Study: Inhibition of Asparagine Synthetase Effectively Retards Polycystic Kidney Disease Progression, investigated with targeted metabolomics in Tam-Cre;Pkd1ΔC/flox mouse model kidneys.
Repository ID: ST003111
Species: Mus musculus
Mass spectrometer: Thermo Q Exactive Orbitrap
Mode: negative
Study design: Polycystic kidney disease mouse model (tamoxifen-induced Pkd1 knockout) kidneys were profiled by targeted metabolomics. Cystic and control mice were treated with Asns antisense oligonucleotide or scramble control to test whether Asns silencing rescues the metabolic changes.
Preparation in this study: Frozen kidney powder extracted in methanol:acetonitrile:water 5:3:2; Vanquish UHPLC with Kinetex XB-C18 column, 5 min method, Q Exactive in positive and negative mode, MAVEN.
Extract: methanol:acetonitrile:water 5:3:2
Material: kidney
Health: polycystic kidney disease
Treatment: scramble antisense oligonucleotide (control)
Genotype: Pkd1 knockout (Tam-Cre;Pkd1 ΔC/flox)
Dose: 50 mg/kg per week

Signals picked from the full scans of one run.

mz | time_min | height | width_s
275.202 | 2.45 | 1.0e5 | 1
611.329 | 2.45 | 9.5e4 | 7
123.902 | 2.45 | 8.0e4 | 3
677.449 | 2.45 | 7.8e4 | 3
83.025 | 2.45 | 5.1e5 | 1
126.936 | 2.45 | 7.0e4 | 4
80.917 | 2.46 | 5.5e5 | 14
447.064 | 2.46 | 5.3e5 | 1
160.938 | 2.46 | 2.9e5 | 8
597.368 | 2.46 | 2.1e5 | 3
97.328 | 2.46 | 1.9e5 | 2
342.173 | 2.46 | 1.5e5 | 4
534.354 | 2.46 | 1.3e5 | 16
611.401 | 2.46 | 1.1e5 | 2
266.151 | 2.46 | 9.7e4 | 5
527.254 | 2.46 | 9.6e4 | 2
451.325 | 2.46 | 8.7e4 | 3
196.029 | 2.46 | 8.3e4 | 8
327.180 | 2.46 | 8.2e4 | 3
98.171 | 2.46 | 6.5e4 | 2
352.202 | 2.46 | 2.2e5 | 2
375.307 | 2.46 | 1.7e5 | 12
871.443 | 2.46 | 1.5e5 | 1
923.493 | 2.46 | 1.2e5 | 6
199.007 | 2.46 | 9.2e4 | 5
271.119 | 2.46 | 7.7e4 | 4
487.268 | 2.46 | 7.4e4 | 2
325.217 | 2.47 | 2.7e5 | 1
466.310 | 2.47 | 1.2e5 | 2
487.206 | 2.47 | 9.6e4 | 3
71.014 | 2.47 | 8.1e4 | 3
99.926 | 2.47 | 6.5e5 | 7
136.863 | 2.47 | 1.4e5 | 1
793.535 | 2.47 | 9.6e4 | 6
216.850 | 2.47 | 8.7e4 | 10
127.040 | 2.47 | 8.1e4 | 6
269.212 | 2.47 | 3.7e5 | 2
130.944 | 2.47 | 2.9e5 | 25
85.725 | 2.47 | 2.2e5 | 2
618.485 | 2.47 | 8.1e4 | 1
